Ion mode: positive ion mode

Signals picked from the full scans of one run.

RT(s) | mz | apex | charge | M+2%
623 | 171.155 | 7.1e0 | - | -
624 | 101.074 | 1.3e1 | - | -
624 | 391.292 | 1.2e1 | - | -
625 | 181.930 | 1.2e1 | - | -
626 | 241.888 | 1.4e1 | - | -
626 | 252.865 | 1.3e1 | - | -
626 | 126.971 | 1.2e1 | - | -
626 | 155.007 | 4.1e0 | - | -
627 | 112.962 | 1.8e1 | - | -
627 | 124.964 | 1.3e1 | - | -
628 | 179.000 | 1.2e1 | - | -
628 | 142.968 | 9.6e0 | - | -
629 | 114.966 | 1.7e1 | - | -
629 | 153.963 | 1.3e1 | - | -
630 | 149.939 | 1.4e1 | - | -
630 | 153.966 | 1.3e1 | - | -
630 | 108.965 | 1.1e1 | - | -
632 | 110.980 | 1.1e1 | - | -
633 | 287.855 | 5.8e0 | - | -
634 | 102.014 | 8.8e0 | - | -
635 | 178.996 | 1.3e1 | - | -
635 | 101.077 | 1.3e1 | - | -
635 | 119.963 | 1.2e1 | - | -
635 | 293.894 | 9.1e0 | - | -
637 | 185.930 | 1.8e1 | - | -
637 | 354.298 | 6.1e0 | - | -
638 | 267.907 | 1.8e1 | - | -
638 | 118.969 | 1.3e1 | - | -
639 | 130.972 | 6.1e0 | - | -
639 | 159.968 | 5.3e0 | - | -
640 | 128.033 | 9.6e0 | - | -
640 | 112.519 | 8.1e0 | - | -
641 | 128.955 | 1.2e1 | - | -
641 | 111.522 | 1.1e1 | - | -
641 | 100.213 | 5.1e0 | - | -
642 | 291.894 | 1.4e1 | - | -
642 | 161.972 | 6.1e0 | - | -
642 | 284.928 | 5.1e0 | - | -
643 | 135.974 | 1.8e1 | - | -
643 | 147.939 | 1.6e1 | - | -
643 | 183.926 | 1.2e1 | - | -
645 | 149.943 | 1.5e1 | - | -
645 | 108.964 | 9.1e0 | - | -
646 | 101.073 | 1.2e1 | - | -
646 | 118.965 | 9.2e0 | - | -
646 | 109.515 | 4.1e0 | - | -
646 | 299.086 | 3.0e0 | - | -
647 | 108.966 | 1.3e1 | - | -
648 | 114.967 | 1.8e1 | - | -
648 | 119.964 | 1.4e1 | - | -
650 | 241.892 | 1.7e1 | - | -
650 | 128.034 | 8.1e0 | - | -
651 | 189.933 | 1.5e1 | - | -
651 | 161.977 | 8.1e0 | - | -
651 | 211.431 | 7.1e0 | - | -
652 | 109.973 | 1.1e1 | - | -
652 | 149.938 | 7.1e0 | - | -
652 | 285.923 | 5.2e0 | - | -
653 | 245.889 | 1.8e1 | - | -
653 | 250.872 | 1.7e1 | - | -
654 | 112.960 | 1.2e1 | - | -
655 | 100.963 | 1.8e1 | - | -
655 | 181.928 | 1.3e1 | - | -
657 | 252.862 | 1.4e1 | - | -
658 | 153.963 | 1.5e1 | - | -
658 | 102.095 | 7.9e0 | - | -
658 | 109.516 | 6.7e0 | - | -
659 | 130.972 | 8.7e0 | - | -
660 | 112.964 | 7.1e0 | - | -
661 | 110.977 | 1.1e1 | - | -
662 | 156.995 | 1.2e1 | - | -
662 | 128.039 | 7.0e0 | - | -
662 | 110.982 | 4.1e0 | - | -
663 | 171.154 | 1.0e1 | - | -
663 | 111.973 | 7.1e0 | - | -
663 | 161.972 | 6.1e0 | - | -
664 | 144.970 | 6.1e0 | - | -
664 | 482.834 | 5.1e0 | - | -
665 | 116.979 | 9.1e0 | - | -
666 | 223.994 | 1.1e1 | - | -
666 | 186.929 | 9.0e0 | - | -
666 | 113.019 | 5.7e0 | - | -
666 | 100.095 | 4.1e0 | - | -
666 | 100.160 | 4.1e0 | - | -
667 | 245.883 | 1.6e1 | - | -
667 | 306.905 | 9.4e0 | - | -
667 | 281.055 | 8.4e0 | - | -
667 | 108.969 | 8.1e0 | - | -
669 | 161.975 | 7.1e0 | - | -
669 | 171.147 | 6.1e0 | - | -
671 | 177.062 | 3.0e0 | - | -
672 | 100.959 | 1.8e1 | - | -
672 | 179.001 | 1.1e1 | - | -
673 | 101.074 | 1.7e1 | - | -
673 | 297.091 | 1.2e1 | - | -
673 | 172.996 | 8.1e0 | - | -
673 | 158.005 | 7.1e0 | - | -
674 | 111.521 | 1.9e1 | - | -
674 | 181.930 | 1.6e1 | - | -
674 | 291.895 | 1.4e1 | - | -
674 | 244.890 | 9.1e0 | - | -
675 | 245.886 | 1.6e1 | - | -
675 | 128.034 | 1.0e1 | - | -
675 | 126.970 | 7.8e0 | - | -
676 | 149.937 | 1.3e1 | - | -
676 | 109.971 | 7.1e0 | - | -
676 | 111.974 | 5.1e0 | - | -
677 | 112.960 | 1.0e1 | - | -
677 | 153.131 | 7.1e0 | - | -
678 | 108.518 | 1.3e1 | - | -
678 | 391.297 | 1.2e1 | - | -
678 | 113.020 | 6.1e0 | - | -
678 | 109.519 | 6.1e0 | - | -
679 | 313.915 | 1.3e1 | - | -
679 | 147.935 | 1.0e1 | - | -
680 | 118.969 | 1.1e1 | - | -
680 | 103.965 | 9.1e0 | - | -
682 | 111.523 | 1.4e1 | - | -
682 | 185.991 | 6.1e0 | - | -
683 | 184.932 | 1.6e1 | - | -
683 | 153.965 | 1.3e1 | - | -
683 | 183.930 | 1.0e1 | - | -
683 | 146.961 | 8.7e0 | - | -
683 | 298.884 | 7.1e0 | - | -
683 | 298.089 | 5.1e0 | - | -
684 | 102.510 | 1.5e1 | - | -
684 | 252.867 | 1.5e1 | - | -
684 | 112.521 | 1.2e1 | - | -
684 | 371.327 | 6.1e0 | - | -
685 | 100.644 | 4.1e0 | - | -
686 | 268.902 | 5.1e0 | - | -
687 | 119.965 | 9.1e0 | - | -
687 | 110.981 | 8.1e0 | - | -
690 | 102.958 | 5.2e0 | - | -
691 | 102.010 | 6.1e0 | - | -
692 | 267.903 | 1.1e1 | - | -
693 | 103.966 | 8.1e0 | - | -
694 | 140.953 | 1.8e1 | - | -
695 | 102.093 | 4.1e0 | - | -
696 | 391.296 | 1.5e1 | - | -
696 | 153.962 | 1.1e1 | - | -
697 | 297.087 | 9.1e0 | - | -
698 | 111.969 | 7.0e0 | - | -
699 | 147.943 | 1.7e1 | - | -
699 | 100.230 | 5.1e0 | - | -
700 | 118.969 | 1.1e1 | - | -
701 | 149.030 | 1.0e1 | - | -
701 | 100.366 | 4.2e0 | - | -
701 | 100.313 | 4.1e0 | - | -
702 | 252.864 | 1.2e1 | - | -
703 | 188.983 | 7.1e0 | - | -
704 | 241.895 | 1.5e1 | - | -
704 | 244.893 | 8.1e0 | - | -
706 | 245.886 | 1.1e1 | - | -
706 | 155.970 | 5.1e0 | - | -
707 | 291.897 | 1.8e1 | - | -
707 | 113.015 | 6.1e0 | - | -
708 | 660.524 | 1.1e1 | - | -
709 | 101.078 | 1.8e1 | - | -
709 | 282.288 | 1.1e1 | - | -
710 | 252.868 | 1.2e1 | - | -
710 | 300.875 | 4.7e0 | - | -
710 | 100.369 | 4.1e0 | - | -
711 | 154.971 | 1.7e1 | - | -
711 | 573.448 | 8.1e0 | - | -
712 | 114.960 | 1.6e1 | - | -
712 | 189.931 | 1.1e1 | - | -
712 | 599.451 | 6.1e0 | - | -
712 | 110.981 | 6.1e0 | - | -
712 | 100.191 | 4.5e0 | - | -
713 | 140.956 | 1.9e1 | - | -
714 | 109.973 | 9.1e0 | - | -
714 | 153.131 | 8.1e0 | - | -
714 | 281.258 | 6.1e0 | - | -
715 | 179.000 | 8.9e0 | - | -
715 | 100.432 | 8.1e0 | - | -
717 | 100.960 | 1.8e1 | - | -
718 | 245.891 | 1.7e1 | - | -
718 | 379.312 | 8.1e0 | - | -
718 | 498.417 | 8.1e0 | - | -
719 | 125.969 | 1.3e1 | - | -
720 | 454.376 | 1.2e1 | - | -
720 | 174.960 | 4.1e0 | - | -
721 | 250.868 | 1.5e1 | - | -
721 | 391.293 | 1.0e1 | - | -
721 | 282.292 | 1.0e1 | - | -
721 | 106.912 | 6.1e0 | - | -
721 | 529.421 | 5.1e0 | - | -
722 | 109.518 | 5.6e0 | - | -
723 | 108.519 | 1.8e1 | - | -
723 | 100.318 | 3.4e0 | - | -
724 | 116.969 | 1.4e1 | - | -
724 | 153.965 | 1.3e1 | - | -
724 | 153.129 | 9.1e0 | - | -
724 | 126.975 | 4.8e0 | - | -
726 | 291.897 | 1.6e1 | - | -
726 | 179.073 | 1.2e1 | - | -
726 | 109.975 | 1.0e1 | - | -
726 | 183.933 | 9.1e0 | - | -
726 | 124.964 | 6.1e0 | - | -
727 | 154.974 | 1.7e1 | - | -
727 | 189.931 | 1.2e1 | - | -
727 | 185.992 | 9.7e0 | - | -
728 | 102.508 | 1.1e1 | - | -
728 | 281.063 | 1.1e1 | - | -
728 | 102.096 | 6.0e0 | - | -
729 | 147.945 | 1.7e1 | - | -
729 | 125.971 | 1.1e1 | - | -
730 | 241.890 | 1.6e1 | - | -
730 | 109.516 | 4.6e0 | - | -
732 | 244.887 | 8.1e0 | - | -
732 | 112.964 | 6.1e0 | - | -
733 | 184.934 | 1.3e1 | - | -
733 | 156.997 | 1.3e1 | - | -
733 | 172.993 | 7.1e0 | - | -
734 | 102.133 | 7.8e0 | - | -
734 | 528.424 | 7.1e0 | - | -
735 | 223.999 | 1.2e1 | - | -
735 | 149.031 | 8.1e0 | - | -
736 | 141.992 | 1.8e1 | - | -
736 | 111.519 | 8.1e0 | - | -
736 | 282.287 | 6.1e0 | - | -
737 | 181.933 | 1.0e1 | - | -
738 | 313.912 | 1.3e1 | - | -
738 | 140.950 | 1.2e1 | - | -
738 | 283.270 | 7.7e0 | - | -
738 | 256.923 | 5.1e0 | - | -
739 | 186.930 | 1.5e1 | - | -
740 | 241.895 | 1.5e1 | - | -
740 | 114.958 | 1.4e1 | - | -
740 | 252.865 | 1.0e1 | - | -
740 | 174.965 | 6.1e0 | - | -
741 | 187.932 | 1.7e1 | - | -
742 | 391.289 | 1.7e1 | - | -
743 | 482.832 | 9.1e0 | - | -
743 | 118.969 | 5.1e0 | - | -
745 | 291.898 | 1.7e1 | - | -
745 | 184.932 | 1.1e1 | - | -
745 | 128.034 | 7.6e0 | - | -
747 | 102.097 | 9.8e0 | - | -
748 | 102.510 | 1.4e1 | - | -
749 | 313.918 | 1.5e1 | - | -
749 | 124.967 | 1.0e1 | - | -
750 | 108.968 | 6.1e0 | - | -
750 | 102.967 | 5.1e0 | - | -
751 | 276.066 | 1.7e1 | - | -
751 | 144.987 | 1.4e1 | - | -
751 | 128.956 | 6.1e0 | - | -
751 | 100.322 | 5.1e0 | - | -
751 | 165.995 | 3.0e0 | - | -
752 | 114.963 | 1.0e1 | - | -
752 | 383.088 | 1.0e1 | - | -
752 | 186.931 | 7.4e0 | - | -
753 | 184.929 | 1.3e1 | - | -
753 | 161.979 | 8.1e0 | - | -
755 | 103.964 | 1.1e1 | - | -
755 | 119.960 | 1.1e1 | - | -
755 | 244.899 | 8.2e0 | - | -
755 | 278.058 | 6.1e0 | - | -
756 | 252.865 | 1.3e1 | - | -
756 | 144.969 | 9.1e0 | - | -
757 | 291.905 | 1.1e1 | - | -
757 | 116.970 | 8.1e0 | - | -
757 | 144.994 | 6.9e0 | - | -
759 | 746.573 | 4.1e0 | - | -
760 | 297.097 | 1.2e1 | - | -
760 | 114.961 | 8.1e0 | - | -
761 | 154.973 | 1.7e1 | - | -
761 | 100.957 | 1.2e1 | - | -
762 | 147.955 | 1.8e1 | - | -
762 | 142.995 | 1.6e1 | - | -
762 | 116.974 | 1.2e1 | - | -
762 | 125.973 | 1.1e1 | - | -
762 | 109.970 | 9.1e0 | - | -
762 | 161.974 | 8.1e0 | - | -
762 | 111.521 | 8.1e0 | - | -
762 | 189.931 | 6.1e0 | - | -
763 | 250.870 | 1.6e1 | - | -
763 | 118.965 | 9.1e0 | - | -
763 | 183.928 | 5.1e0 | - | -
763 | 163.968 | 4.1e0 | - | -
764 | 156.999 | 9.1e0 | - | -
766 | 102.094 | 9.9e0 | - | -
766 | 128.034 | 8.1e0 | - | -
767 | 185.930 | 1.6e1 | - | -
767 | 293.890 | 1.3e1 | - | -
767 | 126.972 | 5.1e0 | - | -
767 | 187.991 | 3.0e0 | - | -
768 | 223.992 | 1.2e1 | - | -
768 | 101.126 | 3.0e0 | - | -
771 | 184.934 | 1.3e1 | - | -
771 | 252.873 | 1.3e1 | - | -
771 | 185.993 | 7.4e0 | - | -
772 | 141.989 | 1.8e1 | - | -
772 | 111.525 | 1.7e1 | - | -
772 | 391.297 | 1.2e1 | - | -
772 | 149.934 | 1.1e1 | - | -
772 | 339.175 | 9.7e0 | - | -
772 | 109.515 | 5.1e0 | - | -
772 | 298.358 | 4.1e0 | - | -
773 | 181.930 | 1.1e1 | - | -
774 | 283.278 | 7.1e0 | - | -
774 | 174.970 | 7.1e0 | - | -
774 | 100.653 | 5.1e0 | - | -
777 | 116.969 | 7.1e0 | - | -
777 | 172.993 | 5.1e0 | - | -
777 | 101.144 | 4.1e0 | - | -
777 | 118.965 | 4.1e0 | - | -
778 | 103.964 | 1.0e1 | - | -
778 | 722.546 | 7.1e0 | - | -
778 | 125.971 | 6.1e0 | - | -
778 | 106.910 | 4.1e0 | - | -
779 | 187.986 | 1.0e1 | - | -
779 | 128.036 | 9.6e0 | - | -
781 | 241.891 | 1.2e1 | - | -
781 | 678.496 | 1.2e1 | - | -
781 | 110.982 | 9.7e0 | - | -
781 | 133.935 | 4.1e0 | - | -
782 | 100.476 | 8.1e0 | - | -
782 | 297.085 | 8.1e0 | - | -
782 | 364.260 | 6.1e0 | - | -
783 | 183.967 | 1.1e1 | - | -
783 | 181.934 | 9.1e0 | - | -
784 | 108.517 | 1.2e1 | - | -
784 | 112.518 | 9.1e0 | - | -
784 | 196.000 | 6.1e0 | - | -
784 | 102.970 | 5.1e0 | - | -
784 | 114.077 | 5.1e0 | - | -
785 | 295.891 | 9.1e0 | - | -
785 | 149.027 | 9.1e0 | - | -
785 | 102.010 | 5.1e0 | - | -
786 | 119.959 | 1.3e1 | - | -
786 | 144.969 | 1.0e1 | - | -
788 | 293.890 | 1.4e1 | - | -
789 | 458.364 | 5.5e0 | - | -
790 | 135.976 | 1.6e1 | - | -
790 | 391.295 | 1.4e1 | 1 | -
790 | 137.971 | 1.3e1 | - | -
790 | 244.888 | 9.1e0 | - | -
790 | 144.994 | 9.1e0 | - | -
791 | 142.997 | 1.4e1 | - | -
791 | 149.033 | 8.1e0 | - | -
792 | 746.586 | 1.7e1 | 1 | -
792 | 119.962 | 9.1e0 | - | -
792 | 102.011 | 7.9e0 | - | -
792 | 201.987 | 5.1e0 | - | -
792 | 396.342 | 4.3e0 | - | -
793 | 225.003 | 3.0e0 | - | -
794 | 114.965 | 1.1e1 | - | -
794 | 484.386 | 7.1e0 | - | -
794 | 153.960 | 5.8e0 | - | -
794 | 170.096 | 3.0e0 | - | -
795 | 110.981 | 5.1e0 | - | -
796 | 116.970 | 1.0e1 | - | -
797 | 245.894 | 1.6e1 | - | -
797 | 135.973 | 1.4e1 | - | -
797 | 185.930 | 8.5e0 | - | -
798 | 183.934 | 3.3e0 | - | -
799 | 102.132 | 5.1e0 | - | -
799 | 100.563 | 3.0e0 | - | -
801 | 158.968 | 1.2e1 | - | -
802 | 391.289 | 1.4e1 | - | -
802 | 179.074 | 8.1e0 | - | -
802 | 153.135 | 7.1e0 | - | -
804 | 283.281 | 1.0e1 | - | -
806 | 526.449 | 1.8e1 | - | -
807 | 747.571 | 1.2e1 | - | -
807 | 189.938 | 6.1e0 | - | -
807 | 102.010 | 6.1e0 | - | -
809 | 293.894 | 1.4e1 | - | -
809 | 392.300 | 9.1e0 | - | -
809 | 108.516 | 8.1e0 | - | -
810 | 124.967 | 6.1e0 | - | -
810 | 109.970 | 5.1e0 | - | -
810 | 116.953 | 5.1e0 | - | -
810 | 108.907 | 4.1e0 | - | -
812 | 313.912 | 9.1e0 | - | -
813 | 137.970 | 1.7e1 | - | -
813 | 135.977 | 1.5e1 | - | -
813 | 114.962 | 1.1e1 | - | -
813 | 171.157 | 7.1e0 | - | -
814 | 118.965 | 1.0e1 | - | -
814 | 102.099 | 7.1e0 | - | -
814 | 189.929 | 7.1e0 | - | -
815 | 641.495 | 6.1e0 | - | -
815 | 144.962 | 6.1e0 | - | -
815 | 102.131 | 3.0e0 | - | -
816 | 659.542 | 1.6e1 | - | -
816 | 119.958 | 1.0e1 | - | -
816 | 112.968 | 9.9e0 | - | -
816 | 102.013 | 7.1e0 | - | -
817 | 356.410 | 7.1e0 | - | -
818 | 108.519 | 1.5e1 | - | -
818 | 184.931 | 1.2e1 | - | -
819 | 729.562 | 1.0e1 | - | -
819 | 335.283 | 5.1e0 | - | -
820 | 391.297 | 1.6e1 | - | -
820 | 161.978 | 7.1e0 | - | -
820 | 642.489 | 5.1e0 | - | -
821 | 241.890 | 1.2e1 | - | -
